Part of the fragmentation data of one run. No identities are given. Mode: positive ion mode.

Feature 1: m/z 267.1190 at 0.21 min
strong (>30%): 220.9825 219.9845 218.9832 200.9733 190.9888 182.9624 162.9935
medium (5-30%): 202.9701 201.9740 194.9897 192.9863 191.9899 184.9612 183.9638 174.9770 172.9785 164.9904 163.9952 156.9642 155.9687 154.9670 144.9826 138.9720 127.9763 126.9721 108.9620 98.9777
weak (<5%): 221.9815 181.0049 173.9774 166.9877 155.0081 153.0080 149.0129 140.9712 134.9975

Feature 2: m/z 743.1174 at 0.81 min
strong (>30%): 622.0287
medium (5-30%): 623.0367 122.0968 105.0707
weak (<5%): 624.0336 123.1016

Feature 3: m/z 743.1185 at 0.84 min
strong (>30%): 622.0291
medium (5-30%): 624.0416 623.0358 122.0972 105.0664
weak (<5%): 644.0116 304.0815 123.0997

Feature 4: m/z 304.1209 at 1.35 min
strong (>30%): 304.1220 180.1025
medium (5-30%): 286.1106 258.1170 256.1020 238.0883 222.1124 210.1142 204.0694 196.0971 194.1162 192.1031 186.0565 140.0545 101.0594
weak (<5%): 206.0949 195.1231 110.9783 97.0658 84.0826

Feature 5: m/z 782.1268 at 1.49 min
strong (>30%): 144.0807
medium (5-30%): 622.0303 161.1039 145.0831
weak (<5%): 446.9350 117.0702

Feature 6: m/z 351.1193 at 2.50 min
strong (>30%): 333.1070 315.0947
medium (5-30%): 351.1189 334.1098 316.1002 297.0848 289.1123 287.1043 273.0869 269.0927 263.1093 261.0857 260.0787 259.1070 255.0825 245.0872 242.0932 241.0996 233.0953 232.0824 219.0808 215.0796 214.0744 201.0184 130.9997
weak (<5%): 231.0797 217.0956 213.1005 209.0946 193.0334 185.1013 181.0859 139.0337 84.0832

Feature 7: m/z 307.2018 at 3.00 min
strong (>30%): 305.0916
medium (5-30%): 307.2062 287.0795 277.0983 263.0706 259.0853 235.0763 146.0591 120.0800
weak (<5%): 291.0677 288.0772 281.0756 223.0254 217.0619 190.1209 159.0701 157.0590

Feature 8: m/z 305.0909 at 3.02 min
strong (>30%): 305.0925
medium (5-30%): 287.0809 278.0826 249.0614 146.0591 120.0791
weak (<5%): 303.1959 286.1295 285.1205 277.0967 259.0911 243.0582 233.0505 231.0494 229.0594 216.1263 213.0419 195.0356 192.0555 183.0546 163.0722 137.0216 131.0838 122.0579 105.0706 101.0626

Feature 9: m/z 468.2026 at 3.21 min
strong (>30%): 468.2029 288.1595
medium (5-30%): 466.1826 289.1637 239.0706 142.1221 124.1121
weak (<5%): 346.1216 300.0954 299.0921 281.0812 271.1458 269.0265 265.0628 253.0980 240.1233 228.0838 177.0501 123.0430 119.0474

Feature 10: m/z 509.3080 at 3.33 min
strong (>30%): 267.1556 265.1402
medium (5-30%): 311.1484 268.1596 267.1207 266.1445 209.0793 123.0443
weak (<5%): 315.0717 313.1585 297.0809 278.1012 277.1166 269.1427 263.1223 251.1250 241.0845 180.1042 147.0453 86.0955

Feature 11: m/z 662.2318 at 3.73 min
strong (>30%): 295.0967
medium (5-30%): 313.1068 296.0999 267.1018
weak (<5%): 268.1051 249.0904

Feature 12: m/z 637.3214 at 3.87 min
strong (>30%): 637.3233 344.1729 343.1660
medium (5-30%): 513.2452 512.2383 470.2608 469.2565 345.1760
weak (<5%): 346.1770 305.1483 287.1392

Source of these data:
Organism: Ceratotherium simum simum
MS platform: maXis
Study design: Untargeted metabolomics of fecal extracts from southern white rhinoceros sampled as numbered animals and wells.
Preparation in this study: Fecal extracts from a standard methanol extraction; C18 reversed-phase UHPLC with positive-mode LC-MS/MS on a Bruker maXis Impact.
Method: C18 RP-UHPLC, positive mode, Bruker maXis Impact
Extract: methanol
Material: feces
Dataset: SD Zoo - TheWilds - Maxis
